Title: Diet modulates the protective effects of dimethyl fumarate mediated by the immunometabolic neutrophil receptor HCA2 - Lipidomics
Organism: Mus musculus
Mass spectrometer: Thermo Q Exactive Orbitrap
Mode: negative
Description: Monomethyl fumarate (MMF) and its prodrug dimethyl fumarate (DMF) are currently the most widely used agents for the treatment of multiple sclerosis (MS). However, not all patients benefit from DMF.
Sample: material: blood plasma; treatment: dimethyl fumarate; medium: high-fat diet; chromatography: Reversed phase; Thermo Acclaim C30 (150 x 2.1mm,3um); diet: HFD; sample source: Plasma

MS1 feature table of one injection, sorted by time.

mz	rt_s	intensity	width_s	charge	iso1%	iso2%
1118.518	826	4.2e4	8	1	63	-
1011.665	828	6.0e4	12	-	-	-
1079.651	828	4.1e4	10	-	-	-
875.690	830	4.4e5	16	1	51	15
890.632	830	2.4e5	18	1	62	41
904.572	830	1.8e5	13	1	53	-
894.625	830	1.1e5	12	1	63	-
972.560	830	9.7e4	13	1	43	-
943.677	830	9.6e4	16	1	59	-
1319.577	830	7.8e4	20	1	63	-
1355.846	830	6.2e4	14	1	94	-
1040.549	830	5.9e4	15	-	-	-
815.667	830	5.0e4	14	-	-	-
989.595	830	5.0e4	14	-	-	-
969.610	830	4.8e4	13	-	-	-
1057.582	830	4.1e4	14	-	-	-
1125.571	830	3.7e4	18	-	-	-
1173.572	830	3.7e4	22	1	62	-
1193.557	830	3.4e4	17	-	-	-
783.641	832	6.5e5	15	1	54	14
979.639	832	5.8e5	15	1	52	18
780.639	832	5.5e5	12	1	52	14
1672.856	832	4.0e5	13	1	99	48
1047.627	832	3.6e5	20	1	65	21
1115.614	832	2.7e5	18	1	58	18
1183.601	832	1.9e5	18	1	53	18
816.617	832	1.8e5	12	1	53	39
754.578	832	1.7e5	14	1	49	-
1251.588	832	1.1e5	22	1	66	-
870.673	832	1.1e5	8	-	-	-
892.924	832	9.6e4	15	2	80	-
1618.885	832	8.4e4	13	1	62	35
1646.977	832	8.1e4	12	1	110	51
1808.829	832	8.1e4	13	1	85	64
1074.823	832	7.8e4	10	-	-	-
1510.901	832	7.7e4	12	1	102	-
994.905	832	7.1e4	15	2	89	-
1129.629	832	6.7e4	22	-	-	-
1197.619	832	6.0e4	20	1	41	-
1292.757	832	5.9e4	10	-	-	-
668.519	832	5.2e4	94	-	-	-
1037.599	832	5.1e4	13	1	60	-
958.620	832	4.6e4	18	-	-	-
1621.850	832	4.5e4	10	1	90	-
1190.777	832	4.3e4	8	-	-	-
1387.873	832	4.2e4	12	-	-	-
2336.537	832	4.1e4	11	-	-	-
1156.278	832	4.1e4	8	2	163	-
1578.884	832	4.0e4	11	1	110	-
1521.803	832	4.0e4	12	-	-	-
1108.536	832	4.0e4	15	-	-	-
1469.395	834	2.8e5	10	1	56	-
1537.382	834	2.3e5	12	1	46	-
1740.846	834	1.4e5	15	1	106	47
1605.370	834	1.3e5	10	1	63	-
925.667	834	1.2e5	27	1	64	18
1502.887	834	1.2e5	10	2	191	-
926.917	834	1.2e5	13	2	76	-
1570.874	834	1.0e5	10	2	146	-
962.719	834	1.0e5	11	1	53	-
1550.896	834	9.6e4	13	1	88	36
960.912	834	8.8e4	13	2	88	-
1673.361	834	8.2e4	11	1	44	-
1061.641	834	8.1e4	22	1	50	-
1522.809	834	7.8e4	12	1	69	39
1470.091	834	7.4e4	10	-	-	-
1638.861	834	5.8e4	11	2	141	-
1326.749	834	5.6e4	13	-	-	-
1028.901	834	5.6e4	15	2	87	-
1686.876	834	5.5e4	13	1	75	-
1526.849	834	5.2e4	10	1	78	72
1258.760	834	5.1e4	13	-	-	-
1553.868	834	5.1e4	13	-	-	-
2267.545	834	4.8e4	10	1	135	-
1707.351	834	4.8e4	12	-	-	-
1136.861	834	4.7e4	8	-	-	-
1662.829	834	4.6e4	11	1	75	83
367.225	834	4.5e4	13	-	-	-
367.476	834	4.2e4	11	-	-	-
1707.853	834	4.2e4	10	-	-	-
1594.839	834	4.2e4	13	1	93	-
1360.745	834	3.9e4	8	-	-	-
762.567	834	3.9e4	15	-	-	-
1726.773	834	3.9e4	10	-	-	-
1224.768	834	3.6e4	11	2	103	-
1259.264	834	3.5e4	10	-	-	-
888.682	836	6.5e5	11	1	55	16
857.679	836	5.3e5	20	1	50	15
666.512	836	5.2e5	177	-	-	-
610.581	836	1.8e5	11	1	33	-
1008.724	836	1.7e5	13	1	57	25
878.652	836	1.3e5	11	1	52	50
956.669	836	1.3e5	11	1	70	-
656.586	836	1.2e5	11	1	48	-
905.672	836	1.1e5	11	1	50	-
993.654	836	9.2e4	17	1	54	-
1387.566	836	5.4e4	22	1	70	-
932.709	836	5.1e4	8	-	-	-
1076.711	836	4.7e4	12	1	64	-
1024.661	836	4.2e4	11	-	-	-
1876.819	836	3.7e4	13	1	82	-
970.615	836	3.6e4	13	1	64	-
858.929	836	3.6e4	13	2	97	-
1452.900	838	1.6e5	14	1	75	38
1219.809	838	1.3e5	11	1	63	30
797.657	838	6.7e4	19	1	61	-
698.516	838	4.3e4	9	-	-	-
1173.804	840	5.5e4	9	1	90	-
888.607	840	3.4e4	19	-	-	-
788.585	841	1.7e5	15	1	47	30
985.650	841	4.8e4	11	1	71	-
695.550	841	3.4e4	12	-	-	-
1500.921	843	4.1e5	13	1	73	35
846.567	843	3.4e5	13	1	60	15
849.675	843	3.3e5	17	1	54	15
828.598	843	2.5e5	11	-	-	-
914.555	843	1.9e5	13	1	51	17
820.612	843	1.9e5	21	1	52	20
982.543	843	1.4e5	13	1	57	-
873.676	843	1.3e5	15	1	54	-
1050.531	843	1.1e5	11	1	53	-
864.616	843	9.9e4	19	1	58	-
918.664	843	8.9e4	19	1	58	-
1118.519	843	7.2e4	11	1	55	-
917.661	843	6.9e4	17	-	-	-
896.585	843	5.4e4	11	1	56	-
789.651	843	4.9e4	13	1	37	-
1186.505	843	4.1e4	13	-	-	-
1254.490	843	3.8e4	10	1	63	-
824.471	843	3.7e4	77	-	-	-
790.545	843	3.6e4	10	-	-	-
1568.909	845	5.9e4	13	1	68	-
735.504	845	4.7e4	86	-	-	-
752.564	845	4.3e4	14	-	-	-
740.563	845	3.6e4	11	-	-	-
1005.624	845	3.5e4	13	-	-	-
816.662	847	5.5e5	12	-	-	-
868.648	847	5.4e5	20	1	46	14
862.668	847	2.7e5	12	1	53	15
766.579	847	1.7e5	14	1	47	12
1265.816	847	1.1e5	14	1	65	31
852.637	847	7.4e4	12	1	47	-
808.626	847	3.9e4	31	-	-	-
834.569	847	3.9e4	12	-	-	-
757.626	849	2.8e5	17	1	47	12
936.636	849	9.2e4	20	1	48	-
930.657	849	8.4e4	12	1	49	-
1225.576	849	6.6e4	17	1	59	-
960.445	849	3.7e4	62	-	-	-
885.639	851	3.7e5	21	1	47	14
953.625	851	2.2e5	19	1	48	16
1021.613	851	1.5e5	19	1	54	18
734.500	851	1.2e5	88	-	-	-
1089.600	851	1.2e5	19	1	63	17
1157.589	851	8.6e4	21	1	58	-
662.613	851	7.8e4	11	1	41	-
708.619	851	5.7e4	15	1	41	-
1178.783	851	5.6e4	13	1	71	-
1072.611	851	4.2e4	24	-	-	-
1118.578	851	4.0e4	20	1	66	-
1293.563	853	4.9e4	21	1	68	-
1361.552	853	3.8e4	17	1	72	-
846.628	855	6.0e5	20	1	50	15
870.568	855	4.0e5	13	1	56	-
908.644	855	3.1e5	18	1	54	-
938.556	855	2.3e5	11	1	49	20
812.586	855	2.1e5	13	1	47	-
1006.543	855	1.8e5	11	1	57	22
829.601	855	1.5e5	22	-	-	-
1193.796	855	1.5e5	11	1	59	27
869.681	855	1.3e5	15	1	56	23
1074.531	855	1.3e5	13	1	65	23
914.616	855	9.4e4	18	1	48	-
1142.518	855	9.2e4	11	1	65	25
1147.788	855	8.5e4	9	1	51	32
1278.490	855	6.3e4	13	1	55	-
1210.505	855	6.2e4	13	1	82	25
982.603	855	6.1e4	20	1	52	-
976.633	855	6.0e4	18	1	60	-
786.605	855	5.5e4	23	1	56	-
937.676	855	3.9e4	32	1	54	-
1044.620	855	3.7e4	14	1	72	-
1028.624	856	5.4e4	15	1	51	-
1050.591	856	4.9e4	16	1	57	-
1178.540	856	3.9e4	11	-	-	-
1346.476	856	3.6e4	13	-	-	-
892.648	858	4.5e5	22	1	56	-
840.661	858	4.3e5	14	1	55	17
794.656	858	2.0e5	14	1	51	14
906.589	858	1.7e5	15	1	51	16
978.647	858	1.4e5	18	-	-	-
974.577	858	1.1e5	13	1	53	17
1046.635	858	8.7e4	21	-	-	-
960.635	858	8.7e4	18	1	57	24
1042.565	858	7.1e4	15	1	65	-
830.634	858	6.9e4	11	-	-	-
1110.552	858	6.4e4	11	1	42	-
1114.621	858	6.0e4	18	-	-	-
802.489	858	5.5e4	80	-	-	-
850.637	858	4.1e4	18	1	63	-
